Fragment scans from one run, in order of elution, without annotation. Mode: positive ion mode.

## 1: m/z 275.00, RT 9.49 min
{"peak_list": [[119.086, 0.26], [134.124, 0.36], [144.042, 0.66], [171.113, 0.41], [215.106, 0.46], [257.121, 1.00]]}

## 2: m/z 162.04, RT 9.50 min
{"peak_list": [[57.933, 0.07], [70.065, 0.10], [73.028, 1.00], [78.043, 0.06], [116.068, 0.24], [116.076, 0.04], [118.076, 0.05], [134.107, 0.06]]}

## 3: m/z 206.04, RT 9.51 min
{"peak_list": [[65.039, 0.11], [143.065, 0.63], [160.100, 1.00], [161.081, 0.17]]}

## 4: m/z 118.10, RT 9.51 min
{"peak_list": [[55.934, 0.20], [58.065, 1.00], [59.073, 0.27], [61.926, 0.07], [71.929, 0.40], [72.937, 0.75], [76.928, 0.05], [89.940, 0.21], [116.058, 0.04]]}

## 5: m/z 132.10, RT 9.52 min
{"peak_list": [[55.933, 0.41], [62.929, 0.45], [71.930, 0.18], [72.930, 0.47], [72.940, 0.32], [73.939, 0.38], [89.941, 0.18], [90.903, 1.00], [90.939, 0.22], [103.962, 0.28]]}

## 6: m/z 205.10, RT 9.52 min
{"peak_list": [[91.053, 0.22], [115.051, 0.38], [149.023, 1.00], [161.079, 0.15]]}

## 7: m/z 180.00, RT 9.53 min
{"peak_list": [[138.970, 1.00]]}

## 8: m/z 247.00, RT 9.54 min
{"peak_list": [[121.066, 0.17], [124.086, 0.12], [125.095, 0.13], [173.136, 0.14], [187.070, 0.07], [229.140, 1.00]]}

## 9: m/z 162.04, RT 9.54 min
{"peak_list": [[55.934, 0.09], [70.063, 0.26], [73.028, 1.00], [116.074, 0.36], [144.065, 0.06]]}

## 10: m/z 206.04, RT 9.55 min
{"peak_list": [[143.071, 1.00]]}

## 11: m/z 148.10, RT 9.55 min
{"peak_list": [[103.049, 1.00]]}

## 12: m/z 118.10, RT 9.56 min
{"peak_list": [[55.933, 0.32], [58.065, 0.99], [59.071, 0.18], [71.929, 0.25], [72.936, 1.00], [76.933, 0.04], [89.940, 0.36], [100.944, 0.03]]}

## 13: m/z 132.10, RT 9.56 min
{"peak_list": [[55.934, 0.27], [62.930, 0.23], [71.926, 0.06], [72.936, 0.67], [73.938, 0.46], [89.939, 0.62], [90.904, 1.00], [90.939, 0.17], [113.956, 0.29], [114.965, 0.10]]}

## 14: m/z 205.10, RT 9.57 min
{"peak_list": [[105.069, 0.57], [115.057, 0.30], [119.019, 0.60], [145.909, 1.00], [146.064, 0.67]]}

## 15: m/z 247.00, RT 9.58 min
{"peak_list": [[67.055, 0.09], [97.099, 0.07], [112.992, 0.15], [115.977, 0.08], [119.082, 0.04], [125.095, 0.12], [125.102, 0.08], [161.098, 0.09], [171.101, 0.28], [201.037, 0.40], [229.008, 0.11], [229.028, 0.05], [229.142, 1.00]]}

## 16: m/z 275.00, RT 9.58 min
{"peak_list": [[83.089, 0.21], [117.064, 0.76], [203.143, 1.00], [234.024, 0.36]]}

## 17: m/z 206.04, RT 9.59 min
{"peak_list": [[51.939, 1.00], [72.939, 0.71], [73.027, 0.71], [160.095, 0.35]]}

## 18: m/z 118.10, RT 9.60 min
{"peak_list": [[55.934, 0.16], [56.940, 0.05], [58.065, 1.00], [59.073, 0.29], [59.928, 0.04], [71.928, 0.31], [72.937, 0.82], [76.930, 0.07], [89.937, 0.20], [102.054, 0.04]]}

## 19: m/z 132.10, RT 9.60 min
{"peak_list": [[55.937, 0.04], [62.929, 0.66], [62.982, 0.08], [71.929, 0.56], [72.935, 1.00], [73.939, 0.27], [89.939, 0.52], [90.902, 0.25], [90.913, 0.18], [90.941, 0.23], [103.949, 0.15], [113.953, 0.20]]}

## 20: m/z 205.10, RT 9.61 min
{"peak_list": [[91.051, 0.26], [119.088, 0.20], [146.069, 1.00], [149.027, 0.50], [159.123, 0.35], [177.125, 0.37]]}

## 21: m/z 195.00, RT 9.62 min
{"peak_list": [[65.036, 0.10], [77.044, 0.21], [79.055, 0.16], [91.054, 0.15], [93.069, 0.29], [107.084, 0.19], [109.068, 0.25], [121.058, 0.27], [121.100, 0.13], [123.012, 0.27], [131.083, 0.35], [135.079, 1.00], [137.097, 0.36], [139.008, 0.40], [149.130, 0.30], [151.003, 0.22], [153.061, 0.08], [163.076, 0.35], [177.019, 0.65], [177.087, 0.24], [177.099, 0.16], [177.126, 0.57]]}

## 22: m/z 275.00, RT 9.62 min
{"peak_list": [[79.054, 0.25], [126.947, 0.31], [144.040, 1.00]]}

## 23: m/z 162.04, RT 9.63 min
{"peak_list": [[70.066, 0.14], [73.029, 1.00], [116.069, 0.48], [146.094, 0.11]]}

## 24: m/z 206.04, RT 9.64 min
{"peak_list": [[206.109, 1.00]]}

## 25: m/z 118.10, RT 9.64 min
{"peak_list": [[55.934, 0.19], [58.065, 1.00], [59.074, 0.25], [61.926, 0.03], [71.930, 0.34], [72.938, 0.69], [76.930, 0.06], [89.939, 0.34]]}

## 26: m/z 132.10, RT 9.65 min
{"peak_list": [[55.933, 0.44], [62.928, 0.25], [62.982, 0.15], [71.932, 0.52], [72.935, 0.58], [72.939, 0.08], [73.938, 1.00], [88.019, 0.12], [89.939, 0.29], [90.903, 0.87], [90.937, 0.41], [90.947, 0.09], [113.955, 0.30]]}

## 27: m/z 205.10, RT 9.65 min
{"peak_list": [[105.069, 0.56], [115.054, 0.44], [118.064, 0.74], [149.026, 1.00], [163.114, 0.52], [171.949, 0.72], [176.911, 0.18]]}

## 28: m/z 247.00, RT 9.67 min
{"peak_list": [[55.053, 0.03], [69.070, 0.09], [83.087, 0.04], [97.064, 0.04], [97.104, 0.06], [125.095, 0.10], [171.099, 0.11], [200.868, 0.09], [201.126, 0.09], [229.144, 1.00]]}

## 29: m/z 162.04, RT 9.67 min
{"peak_list": [[70.067, 0.12], [73.028, 1.00], [98.960, 0.03], [116.063, 0.04], [116.074, 0.23], [144.066, 0.04], [147.083, 0.06]]}

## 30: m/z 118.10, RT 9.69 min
{"peak_list": [[55.934, 0.17], [55.942, 0.05], [58.065, 1.00], [59.073, 0.30], [59.931, 0.03], [71.929, 0.30], [72.936, 0.69], [89.940, 0.20]]}

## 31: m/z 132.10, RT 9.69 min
{"peak_list": [[55.935, 0.27], [56.933, 0.07], [58.067, 0.05], [62.930, 0.65], [62.982, 0.10], [71.929, 0.83], [72.926, 0.16], [72.937, 0.52], [73.937, 0.80], [89.938, 0.23], [89.951, 0.06], [90.902, 0.82], [90.939, 1.00], [103.956, 0.25]]}

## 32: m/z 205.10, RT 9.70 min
{"peak_list": [[130.918, 1.00], [143.070, 0.17], [145.104, 0.09], [146.059, 0.09], [149.024, 0.40], [159.089, 0.28]]}

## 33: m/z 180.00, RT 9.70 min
{"peak_list": [[138.961, 1.00]]}

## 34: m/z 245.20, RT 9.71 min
{"peak_list": [[141.113, 1.00]]}

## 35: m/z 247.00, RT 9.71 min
{"peak_list": [[55.058, 0.18], [125.096, 0.14], [143.067, 0.39], [147.116, 0.10], [159.080, 0.10], [165.124, 0.16], [171.100, 0.32], [229.142, 1.00]]}

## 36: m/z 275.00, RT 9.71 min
{"peak_list": [[79.052, 0.07], [80.949, 0.03], [81.072, 0.15], [95.083, 0.14], [119.086, 0.08], [133.102, 0.08], [137.099, 0.09], [144.040, 0.04], [175.142, 0.39], [221.153, 0.63], [239.163, 1.00]]}

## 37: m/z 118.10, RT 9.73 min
{"peak_list": [[55.935, 0.27], [57.058, 0.03], [58.064, 0.96], [59.071, 0.24], [59.929, 0.10], [71.928, 0.39], [72.936, 1.00], [76.931, 0.04], [89.940, 0.26], [100.929, 0.03]]}

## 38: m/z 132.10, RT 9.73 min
{"peak_list": [[55.933, 0.11], [56.052, 0.11], [62.928, 0.60], [62.982, 0.11], [62.989, 0.07], [71.926, 0.26], [72.933, 0.62], [73.937, 0.35], [89.936, 0.34], [90.901, 1.00], [90.940, 0.34], [103.955, 0.62], [113.956, 0.15]]}

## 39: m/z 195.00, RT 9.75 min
{"peak_list": [[65.039, 0.32], [91.052, 0.19], [95.048, 0.33], [95.057, 0.10], [135.114, 0.23], [163.069, 1.00], [167.072, 0.13]]}

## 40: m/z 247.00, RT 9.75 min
{"peak_list": [[83.084, 0.07], [98.972, 0.04], [117.068, 0.04], [125.099, 0.20], [173.095, 0.14], [229.146, 1.00]]}

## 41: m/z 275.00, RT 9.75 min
{"peak_list": [[55.052, 0.11], [79.052, 0.14], [93.067, 0.59], [119.084, 0.50], [121.065, 0.67], [257.130, 0.98], [257.174, 0.98], [269.192, 1.00]]}

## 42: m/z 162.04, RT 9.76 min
{"peak_list": [[70.067, 0.07], [73.028, 1.00], [98.935, 0.04], [99.968, 0.04], [115.961, 0.04], [116.045, 0.08], [116.069, 0.42], [144.063, 0.14]]}

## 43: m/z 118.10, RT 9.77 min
{"peak_list": [[55.934, 0.25], [56.941, 0.06], [58.064, 1.00], [59.072, 0.42], [71.928, 0.38], [72.936, 0.92], [76.930, 0.09], [89.941, 0.21]]}

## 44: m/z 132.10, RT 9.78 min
{"peak_list": [[55.936, 0.40], [56.939, 0.29], [62.928, 0.74], [71.929, 0.68], [72.930, 0.68], [72.937, 0.54], [73.940, 0.79], [86.097, 0.23], [89.941, 0.69], [90.901, 1.00], [90.939, 0.39], [103.957, 0.29], [113.960, 0.57]]}

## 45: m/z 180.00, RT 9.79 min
{"peak_list": [[120.957, 1.00]]}

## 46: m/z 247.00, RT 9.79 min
{"peak_list": [[55.055, 0.07], [91.052, 0.09], [125.097, 0.15], [171.099, 0.23], [229.141, 1.00], [229.186, 0.05]]}

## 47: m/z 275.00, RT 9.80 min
{"peak_list": [[67.053, 0.22], [117.068, 0.39], [127.991, 0.20], [129.071, 0.10], [138.986, 0.21], [144.034, 0.11], [163.075, 0.11], [163.110, 0.11], [172.988, 0.35], [177.090, 0.47], [215.073, 0.26], [257.042, 0.29], [257.053, 1.00], [257.112, 0.57]]}

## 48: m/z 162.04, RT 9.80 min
{"peak_list": [[57.936, 0.06], [70.063, 0.10], [73.028, 1.00], [116.071, 0.56]]}

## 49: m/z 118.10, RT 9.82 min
{"peak_list": [[55.934, 0.27], [56.941, 0.03], [58.065, 1.00], [59.073, 0.34], [71.928, 0.44], [72.936, 0.82], [76.933, 0.08], [89.938, 0.25], [116.058, 0.11]]}

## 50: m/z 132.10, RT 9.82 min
{"peak_list": [[55.932, 0.06], [62.929, 0.28], [71.928, 0.64], [72.937, 1.00], [73.936, 0.76], [89.939, 0.15], [90.904, 0.89], [90.938, 0.14], [103.958, 0.10], [113.957, 0.03]]}

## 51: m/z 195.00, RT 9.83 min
{"peak_list": [[55.053, 0.22], [77.041, 0.53], [95.083, 0.10], [105.080, 0.41], [121.027, 1.00], [125.055, 0.11], [163.083, 0.77]]}

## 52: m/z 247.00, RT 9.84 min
{"peak_list": [[55.050, 0.13], [111.035, 0.07], [125.093, 0.12], [141.070, 0.12], [157.028, 0.17], [163.074, 0.07], [171.104, 0.34], [201.014, 0.20], [229.069, 0.31], [229.134, 0.48], [229.147, 1.00]]}

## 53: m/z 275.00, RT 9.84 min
{"peak_list": [[55.933, 0.21], [72.935, 1.00], [107.088, 0.12], [113.962, 0.98], [113.971, 0.51], [114.975, 0.18], [115.052, 0.24], [117.070, 0.64], [126.019, 0.25], [126.949, 0.06], [149.060, 0.21], [157.979, 0.28], [163.075, 0.07], [171.990, 0.37], [171.999, 0.30], [177.090, 0.45], [179.937, 0.23], [189.099, 0.15], [190.005, 0.43], [190.016, 0.62], [247.169, 0.40]]}

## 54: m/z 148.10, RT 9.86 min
{"peak_list": [[148.079, 1.00], [148.108, 1.00]]}

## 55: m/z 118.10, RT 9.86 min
{"peak_list": [[55.933, 0.16], [58.064, 0.81], [59.072, 0.25], [71.928, 0.36], [72.936, 1.00], [76.932, 0.09], [89.940, 0.26], [92.057, 0.07], [116.059, 0.17]]}

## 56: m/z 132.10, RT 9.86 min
{"peak_list": [[55.934, 0.15], [61.931, 0.10], [62.927, 0.34], [71.929, 0.80], [72.927, 0.06], [72.935, 0.35], [73.938, 0.44], [89.937, 0.42], [90.903, 1.00], [90.943, 0.19], [103.955, 0.20], [113.955, 0.14]]}

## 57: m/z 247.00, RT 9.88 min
{"peak_list": [[79.049, 0.06], [124.082, 0.13], [171.094, 0.06], [171.103, 0.29], [229.128, 0.18], [229.143, 1.00]]}

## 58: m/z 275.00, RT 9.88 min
{"peak_list": [[55.935, 0.05], [72.939, 0.38], [113.965, 1.00], [117.066, 0.19], [137.066, 0.17], [171.997, 0.93], [177.093, 0.19], [190.006, 0.41], [196.063, 0.15], [201.110, 0.15], [222.114, 0.05], [257.042, 0.06]]}

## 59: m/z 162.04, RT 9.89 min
{"peak_list": [[57.934, 0.05], [73.027, 1.00], [116.066, 0.32], [116.079, 0.05], [117.072, 0.11], [144.066, 0.10], [146.092, 0.04]]}

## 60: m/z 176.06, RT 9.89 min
{"peak_list": [[176.146, 1.00]]}

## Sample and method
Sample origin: Mus musculus
Instrument: ABI Sciex 5600 TripleTOF
Run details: genotype: Ahr knockout (Ahr-/-); material: serum; treatment: none (chow diet); chromatography: Reversed phase; ACQUITY UPLC BEH C18 (100 x 2.1mm,1.7um)
Data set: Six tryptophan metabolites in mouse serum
